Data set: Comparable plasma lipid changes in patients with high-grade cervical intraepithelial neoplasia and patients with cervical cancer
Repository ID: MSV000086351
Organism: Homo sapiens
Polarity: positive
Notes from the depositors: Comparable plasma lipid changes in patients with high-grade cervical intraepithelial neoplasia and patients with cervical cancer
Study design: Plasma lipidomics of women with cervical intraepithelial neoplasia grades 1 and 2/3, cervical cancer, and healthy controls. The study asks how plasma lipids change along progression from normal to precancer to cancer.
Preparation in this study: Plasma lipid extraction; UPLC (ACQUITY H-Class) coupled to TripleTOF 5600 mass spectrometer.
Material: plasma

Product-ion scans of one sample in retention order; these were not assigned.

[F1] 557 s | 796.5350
738.640 (36), 738.659 (28), 796.536 (77), 796.544 (100)

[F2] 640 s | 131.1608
57.073 (4), 57.078 (4), 58.074 (4), 58.078 (4), 72.080 (4), 74.096 (9), 74.101 (4), 81.075 (4), 86.058 (4), 88.110 (4), 88.116 (4), 89.037 (4), 89.042 (4), 131.157 (30), 131.159 (48), 131.161 (100), 131.162 (69), 131.164 (48)

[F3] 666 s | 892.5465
829.546 (11), 834.591 (18), 892.557 (100)

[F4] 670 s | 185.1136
68.050 (4), 84.084 (12), 126.089 (8), 143.050 (8), 143.085 (8), 185.115 (100)

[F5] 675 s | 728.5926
488.316 (8), 503.304 (8), 538.411 (8), 578.895 (8), 587.524 (8), 632.420 (8), 711.575 (15), 724.702 (8), 726.334 (8), 728.590 (100), 728.598 (46)

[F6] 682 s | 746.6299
184.067 (5), 605.527 (5), 605.555 (11), 658.917 (5), 670.340 (5), 728.598 (5), 746.625 (100), 746.641 (49)

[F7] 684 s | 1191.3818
786.595 (60), 786.603 (40), 786.615 (28), 786.623 (40), 787.590 (20), 808.568 (20), 809.565 (28), 1191.383 (100)

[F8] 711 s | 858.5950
799.529 (7), 800.596 (14), 800.620 (17), 800.632 (11), 835.591 (7), 858.594 (100), 858.607 (87)

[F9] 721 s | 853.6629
795.575 (28), 795.587 (28), 795.599 (61), 795.611 (100), 795.619 (55), 795.635 (33), 853.654 (50), 853.662 (83), 853.675 (55)

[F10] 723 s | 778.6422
720.562 (32), 720.573 (100), 720.588 (86), 720.600 (72), 720.611 (39), 778.637 (95), 778.645 (98)

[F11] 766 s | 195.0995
84.086 (20), 89.060 (80), 133.081 (39), 133.086 (61), 153.076 (39), 163.074 (39), 195.098 (61), 195.102 (100)

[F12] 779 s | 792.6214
185.076 (7), 792.612 (52), 792.620 (67), 792.628 (100)
